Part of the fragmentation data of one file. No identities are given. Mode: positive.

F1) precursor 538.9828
m=85.029;h=10
m=90.056;h=4
m=120.066;h=2
m=145.050;h=5
m=148.061;h=7
m=163.061;h=18
m=203.054;h=18
m=325.115;h=7
m=365.109;h=100
m=366.112;h=10
m=381.083;h=2
m=383.118;h=5
m=527.165;h=78

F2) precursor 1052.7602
m=64.979;h=2
m=84.960;h=88
m=90.977;h=100
m=97.970;h=12
m=99.987;h=9
m=158.965;h=27
m=220.936;h=3
m=226.953;h=7
m=288.925;h=8

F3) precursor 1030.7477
m=58.961;h=3
m=64.979;h=2
m=84.960;h=88
m=90.977;h=100
m=97.970;h=12
m=99.987;h=10
m=117.961;h=3
m=158.965;h=27
m=220.936;h=3
m=226.953;h=7
m=288.925;h=8

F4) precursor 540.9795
m=85.029;h=10
m=90.056;h=4
m=120.066;h=2
m=145.050;h=5
m=148.061;h=7
m=163.061;h=18
m=203.054;h=18
m=325.115;h=7
m=365.109;h=100
m=366.112;h=10
m=381.083;h=2
m=383.118;h=5
m=527.165;h=78

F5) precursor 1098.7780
m=64.979;h=2
m=90.977;h=100
m=98.963;h=4
m=100.934;h=2
m=107.967;h=2
m=158.965;h=27
m=220.936;h=3
m=226.953;h=7
m=288.925;h=8

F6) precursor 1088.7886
m=58.961;h=3
m=64.979;h=2
m=84.960;h=88
m=90.977;h=100
m=97.970;h=12
m=99.987;h=10
m=117.961;h=3
m=158.965;h=27
m=220.936;h=3
m=226.953;h=7
m=288.925;h=8

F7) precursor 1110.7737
m=64.979;h=2
m=90.977;h=100
m=158.965;h=27
m=226.953;h=7

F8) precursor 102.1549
m=57.071;h=5
m=84.960;h=100
m=89.060;h=9
m=97.970;h=12

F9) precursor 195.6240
m=57.071;h=2
m=66.020;h=5
m=68.983;h=17
m=70.066;h=8
m=84.045;h=2
m=84.082;h=29
m=84.960;h=100
m=89.061;h=3
m=110.072;h=3
m=129.103;h=2
m=155.902;h=19
m=185.913;h=8

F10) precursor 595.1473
m=84.081;h=3
m=84.960;h=2
m=104.108;h=3
m=175.120;h=4
m=203.054;h=23
m=365.109;h=100
m=366.113;h=10
m=381.083;h=3
m=383.118;h=5
m=527.165;h=91

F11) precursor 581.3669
m=64.979;h=2
m=90.977;h=100
m=107.967;h=2
m=158.965;h=27
m=220.936;h=3
m=226.953;h=7
m=288.925;h=8

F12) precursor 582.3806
m=64.979;h=8
m=86.097;h=5
m=107.967;h=8
m=158.965;h=100
m=226.953;h=25
m=294.941;h=3
